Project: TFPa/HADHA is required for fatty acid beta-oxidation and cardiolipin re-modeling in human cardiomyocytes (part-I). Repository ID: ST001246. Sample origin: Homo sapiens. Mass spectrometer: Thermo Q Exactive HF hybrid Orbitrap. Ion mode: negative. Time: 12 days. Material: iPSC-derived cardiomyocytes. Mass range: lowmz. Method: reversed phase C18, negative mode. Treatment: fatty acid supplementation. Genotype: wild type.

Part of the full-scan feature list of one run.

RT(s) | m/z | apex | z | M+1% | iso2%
262 | 208.884 | 1.4e5 | - | - | -
263 | 134.893 | 6.2e5 | - | - | -
263 | 508.374 | 1.7e5 | - | - | -
263 | 903.523 | 1.2e5 | 1 | 77 | -
263 | 212.086 | 8.9e5 | - | - | -
263 | 838.561 | 8.0e5 | 1 | 58 | 16
263 | 824.547 | 3.0e5 | 1 | 40 | -
263 | 171.102 | 1.6e5 | - | - | -
263 | 695.467 | 1.2e5 | - | - | -
264 | 212.021 | 6.5e5 | - | - | -
264 | 967.555 | 7.0e5 | - | - | -
264 | 302.089 | 2.5e5 | - | - | -
264 | 953.539 | 2.3e5 | - | - | -
264 | 465.326 | 1.4e5 | 1 | 24 | -
264 | 969.561 | 1.3e5 | - | - | -
265 | 311.169 | 1.8e5 | - | - | -
265 | 525.464 | 4.8e5 | - | - | -
265 | 383.175 | 1.7e5 | - | - | -
266 | 539.480 | 8.9e5 | 1 | 36 | -
266 | 221.638 | 6.2e5 | - | - | -
266 | 221.395 | 6.1e5 | - | - | -
266 | 885.071 | 3.2e5 | - | - | -
266 | 221.645 | 3.1e5 | - | - | -
266 | 886.059 | 1.7e5 | - | - | -
266 | 983.520 | 1.5e5 | - | - | -
267 | 703.552 | 1.6e5 | - | - | -
267 | 208.353 | 1.5e5 | - | - | -
268 | 212.134 | 7.3e5 | - | - | -
268 | 777.577 | 4.8e5 | 1 | 39 | -
268 | 465.431 | 3.3e5 | - | - | -
268 | 968.558 | 3.3e5 | - | - | -
268 | 142.019 | 2.3e5 | - | - | -
268 | 294.179 | 2.0e5 | - | - | -
268 | 339.200 | 1.5e5 | - | - | -
268 | 736.493 | 1.5e5 | - | - | -
268 | 420.323 | 1.5e5 | - | - | -
268 | 883.535 | 1.3e5 | 1 | 45 | -
268 | 672.416 | 1.3e5 | - | - | -
268 | 212.093 | 2.3e5 | - | - | -
268 | 114.935 | 2.1e5 | - | - | -
268 | 212.925 | 1.7e5 | - | - | -
268 | 473.283 | 1.5e5 | - | - | -
269 | 839.563 | 3.3e5 | - | - | -
269 | 508.375 | 1.8e5 | - | - | -
269 | 211.228 | 1.6e5 | - | - | -
269 | 215.900 | 1.5e5 | - | - | -
269 | 255.073 | 1.4e5 | - | - | -
269 | 208.350 | 1.3e5 | - | - | -
269 | 847.444 | 4.7e5 | - | - | -
269 | 850.562 | 4.5e5 | 1 | 64 | -
269 | 800.547 | 3.6e5 | 1 | 46 | -
269 | 849.449 | 1.3e5 | - | - | -
270 | 825.567 | 4.7e5 | - | - | -
270 | 832.512 | 4.0e5 | 1 | 48 | -
270 | 393.285 | 1.7e5 | - | - | -
270 | 156.056 | 1.7e5 | - | - | -
270 | 145.051 | 1.5e5 | - | - | -
271 | 493.359 | 2.7e5 | 1 | 36 | -
271 | 445.369 | 2.2e5 | 1 | 23 | -
271 | 848.447 | 2.2e5 | - | - | -
271 | 943.554 | 1.4e5 | - | - | -
271 | 212.021 | 6.3e5 | - | - | -
271 | 223.028 | 5.6e5 | - | - | -
271 | 165.040 | 5.0e5 | - | - | -
271 | 134.893 | 3.7e5 | - | - | -
271 | 1082.686 | 2.9e5 | 1 | 51 | -
271 | 302.089 | 2.7e5 | - | - | -
271 | 858.527 | 2.5e5 | 1 | 66 | -
271 | 118.003 | 2.4e5 | - | - | -
272 | 114.935 | 2.5e5 | - | - | -
272 | 313.079 | 8.5e5 | 1 | 21 | 13
272 | 240.058 | 2.4e5 | - | - | -
272 | 877.216 | 2.4e5 | 1 | 88 | 84
273 | 794.535 | 3.9e5 | 1 | 57 | -
273 | 824.547 | 2.3e5 | - | - | -
273 | 834.529 | 2.1e5 | - | - | -
273 | 212.052 | 1.2e5 | - | - | -
273 | 671.467 | 1.2e5 | - | - | -
273 | 816.533 | 1.7e5 | - | - | -
273 | 908.566 | 1.6e5 | - | - | -
273 | 171.067 | 1.5e5 | - | - | -
273 | 304.248 | 1.5e5 | - | - | -
273 | 123.055 | 1.4e5 | - | - | -
274 | 134.893 | 7.3e5 | - | - | -
274 | 808.513 | 5.1e5 | 1 | 57 | -
274 | 120.055 | 4.4e5 | - | - | -
274 | 148.051 | 1.6e5 | - | - | -
274 | 367.244 | 2.7e5 | 1 | 17 | 37
274 | 121.040 | 1.8e5 | - | - | -
275 | 119.024 | 2.5e5 | - | - | -
275 | 393.295 | 1.5e5 | - | - | -
275 | 394.263 | 2.4e5 | - | - | -
275 | 136.891 | 1.9e5 | - | - | -
275 | 139.006 | 1.9e5 | - | - | -
275 | 159.066 | 1.7e5 | - | - | -
275 | 178.061 | 1.6e5 | - | - | -
276 | 797.535 | 7.8e5 | 1 | 39 | -
276 | 789.541 | 3.3e5 | - | - | -
276 | 813.547 | 2.4e5 | - | - | -
276 | 750.538 | 2.4e5 | - | - | -
276 | 830.574 | 1.7e5 | - | - | -
276 | 819.540 | 1.2e5 | - | - | -
276 | 897.588 | 5.1e5 | 1 | 41 | -
276 | 304.243 | 1.5e5 | - | - | -
276 | 851.581 | 1.4e5 | - | - | -
276 | 193.384 | 1.3e5 | - | - | -
277 | 712.493 | 1.3e5 | - | - | -
278 | 190.395 | 6.5e5 | - | - | -
278 | 737.538 | 5.6e5 | 1 | 35 | 28
278 | 821.557 | 4.9e5 | 1 | 50 | -
278 | 843.586 | 4.2e5 | 1 | 48 | -
278 | 829.570 | 3.7e5 | - | - | -
278 | 190.401 | 3.4e5 | - | - | -
278 | 789.549 | 3.2e5 | 1 | 21 | -
278 | 190.646 | 2.9e5 | - | - | -
278 | 761.963 | 2.2e5 | - | - | -
278 | 616.471 | 2.1e5 | 1 | 27 | -
278 | 190.652 | 1.6e5 | - | - | -
278 | 801.553 | 2.1e5 | - | - | -
278 | 171.138 | 1.4e5 | - | - | -
279 | 912.569 | 1.2e5 | - | - | -
279 | 214.080 | 5.9e5 | - | - | -
280 | 739.510 | 3.7e5 | - | - | -
280 | 911.568 | 2.3e5 | - | - | -
280 | 212.925 | 1.8e5 | - | - | -
280 | 841.580 | 3.4e5 | - | - | -
280 | 212.093 | 2.0e5 | - | - | -
280 | 211.229 | 1.9e5 | - | - | -
280 | 969.570 | 1.2e5 | - | - | -
281 | 212.133 | 7.1e5 | - | - | -
281 | 136.890 | 4.1e5 | - | - | -
281 | 864.575 | 2.8e5 | - | - | -
281 | 135.894 | 1.3e5 | - | - | -
281 | 255.073 | 1.3e5 | - | - | -
281 | 272.096 | 1.2e5 | - | - | -
281 | 345.137 | 1.2e5 | - | - | -
282 | 473.282 | 1.7e5 | - | - | -
282 | 145.051 | 1.6e5 | - | - | -
282 | 212.130 | 8.5e5 | - | - | -
282 | 212.085 | 7.9e5 | - | - | -
282 | 294.179 | 1.7e5 | - | - | -
282 | 208.351 | 1.5e5 | - | - | -
282 | 215.899 | 1.5e5 | - | - | -
282 | 146.024 | 1.4e5 | - | - | -
283 | 672.417 | 2.7e5 | - | - | -
283 | 481.331 | 2.1e5 | - | - | -
283 | 742.502 | 2.0e5 | - | - | -
283 | 212.056 | 1.9e5 | - | - | -
283 | 553.495 | 1.6e5 | - | - | -
283 | 507.374 | 8.6e5 | 1 | 31 | -
283 | 861.550 | 8.6e5 | - | - | -
283 | 800.550 | 5.6e5 | - | - | -
283 | 824.545 | 5.4e5 | - | - | -
283 | 900.568 | 4.5e5 | - | - | -
283 | 220.020 | 4.4e5 | - | - | -
283 | 899.564 | 4.3e5 | - | - | -
283 | 297.153 | 4.3e5 | - | - | -
283 | 863.562 | 3.5e5 | - | - | -
283 | 221.892 | 3.2e5 | - | - | -
283 | 287.994 | 3.1e5 | - | - | -
283 | 434.338 | 2.9e5 | - | - | -
283 | 265.148 | 2.9e5 | - | - | -
283 | 867.596 | 2.5e5 | - | - | -
283 | 122.968 | 2.4e5 | - | - | -
283 | 529.451 | 2.3e5 | - | - | -
283 | 768.520 | 2.3e5 | - | - | -
283 | 221.898 | 1.6e5 | - | - | -
283 | 850.560 | 1.2e5 | - | - | -
283 | 847.571 | 9.6e5 | 1 | 80 | -
283 | 203.393 | 5.4e5 | - | - | -
283 | 735.520 | 5.0e5 | 1 | 56 | -
283 | 209.136 | 3.9e5 | - | - | -
283 | 286.112 | 3.6e5 | - | - | -
283 | 217.893 | 2.8e5 | - | - | -
283 | 784.515 | 1.8e5 | - | - | -
283 | 222.143 | 1.8e5 | - | - | -
283 | 209.142 | 1.8e5 | - | - | -
283 | 196.633 | 1.3e5 | - | - | -
284 | 212.020 | 6.8e5 | - | - | -
284 | 714.554 | 5.7e5 | 1 | 53 | -
284 | 758.536 | 3.6e5 | - | - | -
284 | 141.019 | 1.5e5 | - | - | -
284 | 862.558 | 9.3e5 | - | - | -
284 | 773.580 | 8.1e5 | 1 | 65 | -
284 | 159.975 | 7.8e5 | - | - | -
284 | 373.314 | 6.9e5 | 1 | 33 | -
284 | 702.546 | 6.1e5 | - | - | -
284 | 230.049 | 5.2e5 | - | - | -
284 | 112.984 | 5.0e5 | - | - | -
284 | 805.552 | 4.6e5 | - | - | -
284 | 858.528 | 4.3e5 | 1 | 81 | -
284 | 117.927 | 4.1e5 | - | - | -
284 | 563.228 | 3.3e5 | - | - | -
284 | 782.537 | 3.2e5 | - | - | -
284 | 681.509 | 3.0e5 | - | - | -
284 | 156.980 | 3.0e5 | - | - | -
284 | 166.983 | 2.9e5 | - | - | -
284 | 556.470 | 2.5e5 | - | - | -
284 | 220.971 | 2.5e5 | - | - | -
284 | 673.482 | 2.4e5 | - | - | -
284 | 101.510 | 2.1e5 | - | - | -
284 | 560.228 | 2.1e5 | - | - | -
284 | 199.006 | 1.6e5 | - | - | -
284 | 705.555 | 1.4e5 | - | - | -
284 | 102.931 | 1.3e5 | - | - | -
284 | 561.228 | 1.2e5 | - | - | -
285 | 834.587 | 5.1e5 | 1 | 36 | -
285 | 304.247 | 3.9e5 | - | - | -
285 | 647.467 | 3.0e5 | - | - | -
285 | 226.090 | 2.9e5 | - | - | -
285 | 128.034 | 2.4e5 | - | - | -
285 | 852.576 | 1.5e5 | - | - | -
285 | 127.000 | 9.5e5 | - | - | -
285 | 101.932 | 5.6e5 | - | - | -
285 | 771.517 | 4.1e5 | - | - | -
285 | 827.581 | 3.8e5 | 1 | 68 | -
285 | 202.987 | 3.1e5 | - | - | -
285 | 465.328 | 3.0e5 | - | - | -
285 | 166.032 | 2.4e5 | - | - | -
285 | 188.971 | 2.4e5 | - | - | -
285 | 288.031 | 1.8e5 | - | - | -
285 | 521.385 | 1.4e5 | - | - | -
285 | 619.463 | 1.3e5 | - | - | -
286 | 212.129 | 7.8e5 | - | - | -
286 | 464.331 | 7.6e5 | - | - | -
286 | 799.550 | 7.2e5 | - | - | -
286 | 359.153 | 2.9e5 | - | - | -
286 | 508.350 | 2.7e5 | - | - | -
286 | 164.046 | 2.6e5 | - | - | -
286 | 445.354 | 2.6e5 | - | - | -
286 | 146.965 | 1.8e5 | - | - | -
286 | 126.344 | 1.3e5 | - | - | -
286 | 212.093 | 2.4e5 | - | - | -
286 | 107.024 | 1.7e5 | - | - | -
286 | 479.390 | 1.6e5 | - | - | -
286 | 533.406 | 1.4e5 | - | - | -
286 | 105.045 | 1.2e5 | - | - | -
286 | 146.035 | 1.2e5 | - | - | -
287 | 212.018 | 8.0e5 | 1 | 11 | -
287 | 344.135 | 5.9e5 | 1 | 28 | -
287 | 109.039 | 3.4e5 | - | - | -
287 | 493.359 | 2.9e5 | 1 | 14 | -
287 | 132.056 | 2.8e5 | - | - | -
287 | 136.891 | 2.4e5 | - | - | -
287 | 122.035 | 1.9e5 | - | - | -
287 | 255.073 | 1.5e5 | - | - | -
287 | 403.307 | 1.3e5 | - | - | -
287 | 155.070 | 1.3e5 | - | - | -
287 | 133.040 | 1.3e5 | - | - | -
287 | 136.051 | 1.2e5 | - | - | -
287 | 389.291 | 1.2e5 | - | - | -
287 | 118.040 | 3.7e5 | - | - | -
287 | 302.089 | 2.1e5 | - | - | -
287 | 121.040 | 1.7e5 | - | - | -
288 | 106.040 | 4.2e5 | - | - | -
288 | 144.056 | 2.8e5 | - | - | -
288 | 159.066 | 1.4e5 | - | - | -
288 | 212.133 | 6.7e5 | - | - | -
288 | 212.926 | 1.6e5 | - | - | -
288 | 908.566 | 1.4e5 | - | - | -
288 | 171.066 | 1.3e5 | - | - | -
289 | 749.583 | 2.0e5 | - | - | -
290 | 922.580 | 2.0e5 | 1 | 53 | -
290 | 662.477 | 1.7e5 | - | - | -
290 | 764.523 | 5.7e5 | 1 | 41 | -
290 | 210.144 | 4.1e5 | - | - | -
290 | 766.540 | 3.1e5 | 1 | 53 | -
290 | 210.151 | 2.4e5 | - | - | -
290 | 816.533 | 2.3e5 | 1 | 49 | -
290 | 210.395 | 2.1e5 | - | - | -
290 | 793.571 | 1.7e5 | - | - | -
290 | 744.520 | 1.5e5 | - | - | -
290 | 728.560 | 1.4e5 | - | - | -
290 | 554.479 | 1.2e5 | - | - | -
291 | 568.495 | 3.4e5 | 1 | 37 | -
291 | 788.524 | 4.5e5 | 1 | 39 | -
291 | 701.514 | 3.2e5 | 1 | 55 | -
292 | 208.353 | 1.6e5 | - | - | -
292 | 212.097 | 1.4e5 | - | - | -
292 | 156.056 | 1.2e5 | - | - | -
292 | 215.896 | 1.4e5 | - | - | -
293 | 178.061 | 1.5e5 | - | - | -
293 | 758.579 | 3.4e5 | 1 | 61 | -
293 | 134.893 | 3.2e5 | - | - | -
294 | 744.565 | 1.4e5 | - | - | -
294 | 253.217 | 1.4e5 | - | - | -
294 | 209.646 | 1.2e5 | - | - | -
294 | 762.530 | 7.9e5 | 1 | 56 | -
294 | 760.514 | 2.8e5 | - | - | -
294 | 209.640 | 2.4e5 | - | - | -
294 | 723.497 | 1.3e5 | - | - | -
294 | 209.891 | 1.2e5 | - | - | -
295 | 212.926 | 1.8e5 | - | - | -
295 | 211.227 | 1.7e5 | - | - | -
296 | 688.494 | 3.6e5 | 1 | 35 | -
296 | 742.539 | 3.2e5 | 1 | 44 | -
296 | 796.551 | 2.1e5 | - | - | -
296 | 722.514 | 2.0e5 | - | - | -
296 | 792.531 | 2.0e5 | - | - | -
296 | 816.166 | 1.2e5 | - | - | -
296 | 580.495 | 5.8e5 | 1 | 34 | -
296 | 204.144 | 4.2e5 | - | - | -
296 | 570.466 | 3.5e5 | 1 | 32 | -
296 | 775.598 | 3.3e5 | 1 | 47 | -
296 | 204.150 | 2.3e5 | - | - | -
296 | 898.580 | 2.1e5 | - | - | -
296 | 204.395 | 2.1e5 | - | - | -
296 | 793.538 | 1.8e5 | - | - | -
296 | 817.008 | 1.7e5 | - | - | -
296 | 534.489 | 1.5e5 | - | - | -
296 | 116.927 | 1.5e5 | - | - | -
296 | 393.295 | 1.5e5 | - | - | -
296 | 772.531 | 1.4e5 | 1 | 44 | -
296 | 204.401 | 1.3e5 | - | - | -
296 | 184.627 | 1.2e5 | - | - | -
297 | 197.136 | 4.4e5 | - | - | -
297 | 197.142 | 2.3e5 | - | - | -
297 | 197.387 | 1.9e5 | - | - | -
297 | 597.485 | 1.9e5 | - | - | -
297 | 873.587 | 1.9e5 | - | - | -
297 | 239.095 | 1.2e5 | - | - | -
297 | 212.056 | 2.2e5 | - | - | -
297 | 171.138 | 1.3e5 | - | - | -
297 | 197.393 | 1.2e5 | - | - | -
298 | 212.131 | 8.3e5 | - | - | -
298 | 212.090 | 3.7e5 | - | - | -
298 | 212.100 | 1.6e5 | - | - | -
298 | 383.175 | 2.2e5 | - | - | -
298 | 413.364 | 1.4e5 | - | - | -
298 | 117.045 | 1.4e5 | - | - | -
299 | 849.460 | 7.5e5 | 1 | 68 | 18
299 | 187.384 | 6.3e5 | - | - | -
299 | 889.583 | 4.7e5 | 1 | 55 | -
299 | 187.389 | 3.4e5 | - | - | -
299 | 830.584 | 3.2e5 | - | - | -
299 | 892.609 | 2.9e5 | 1 | 38 | -
299 | 187.634 | 2.6e5 | - | - | -
299 | 139.006 | 1.9e5 | - | - | -
299 | 304.243 | 1.7e5 | - | - | -
299 | 913.583 | 1.6e5 | 1 | 79 | -
299 | 187.639 | 1.2e5 | - | - | -
299 | 212.016 | 7.6e5 | - | - | -
299 | 212.926 | 2.2e5 | - | - | -
299 | 211.228 | 2.0e5 | - | - | -
301 | 239.059 | 9.8e5 | - | - | -
301 | 165.040 | 8.5e5 | - | - | -
301 | 223.028 | 3.1e5 | - | - | -
301 | 212.056 | 2.4e5 | - | - | -
301 | 778.561 | 1.7e5 | - | - | -
301 | 811.532 | 1.6e5 | - | - | -
302 | 314.078 | 3.2e5 | - | - | -
302 | 191.131 | 2.0e5 | - | - | -
302 | 580.495 | 1.7e5 | - | - | -
302 | 393.295 | 1.6e5 | - | - | -
302 | 952.235 | 1.4e5 | - | - | -
302 | 297.047 | 1.4e5 | - | - | -
302 | 240.059 | 1.2e5 | - | - | -
302 | 672.415 | 1.2e5 | - | - | -
302 | 156.056 | 1.4e5 | - | - | -
303 | 315.076 | 2.2e5 | - | - | -
303 | 846.528 | 1.7e5 | - | - | -
303 | 417.322 | 1.6e5 | - | - | -
303 | 543.466 | 9.0e5 | 1 | 32 | 28
303 | 507.489 | 2.8e5 | - | - | -
303 | 667.473 | 2.7e5 | 1 | 51 | -
303 | 107.024 | 1.6e5 | - | - | -
303 | 178.061 | 1.4e5 | - | - | -
304 | 800.538 | 1.4e5 | - | - | -
304 | 521.385 | 1.3e5 | 1 | 33 | -
305 | 114.935 | 2.6e5 | - | - | -
305 | 508.376 | 1.8e5 | - | - | -
305 | 134.035 | 1.8e5 | - | - | -
305 | 393.285 | 1.4e5 | - | - | -
305 | 864.576 | 2.6e5 | 1 | 64 | -
305 | 135.894 | 2.1e5 | - | - | -
305 | 256.083 | 1.4e5 | - | - | -
305 | 837.547 | 1.3e5 | - | - | -
306 | 141.000 | 5.2e5 | - | - | -
306 | 777.560 | 3.9e5 | - | - | -
306 | 101.932 | 3.5e5 | - | - | -
306 | 798.566 | 2.8e5 | 1 | 56 | -
306 | 156.980 | 2.0e5 | - | - | -
306 | 211.227 | 1.6e5 | - | - | -
307 | 367.244 | 9.4e5 | 1 | 21 | 37
307 | 212.016 | 7.0e5 | - | - | -
307 | 115.919 | 6.1e5 | - | - | -
307 | 159.975 | 4.6e5 | 1 | 10 | -
307 | 822.567 | 4.2e5 | 1 | 53 | -
307 | 786.532 | 2.7e5 | 1 | 62 | -
307 | 132.056 | 2.7e5 | - | - | -
307 | 792.550 | 1.9e5 | - | - | -
307 | 473.283 | 1.5e5 | - | - | -
307 | 212.097 | 1.2e5 | - | - | -
307 | 801.566 | 9.3e5 | - | - | -
307 | 394.263 | 5.6e5 | 1 | 38 | -
307 | 139.006 | 5.2e5 | - | - | -
307 | 489.395 | 4.8e5 | 1 | 37 | -
307 | 136.891 | 4.1e5 | - | - | -
307 | 116.927 | 3.5e5 | - | - | -
307 | 325.184 | 2.7e5 | - | - | -
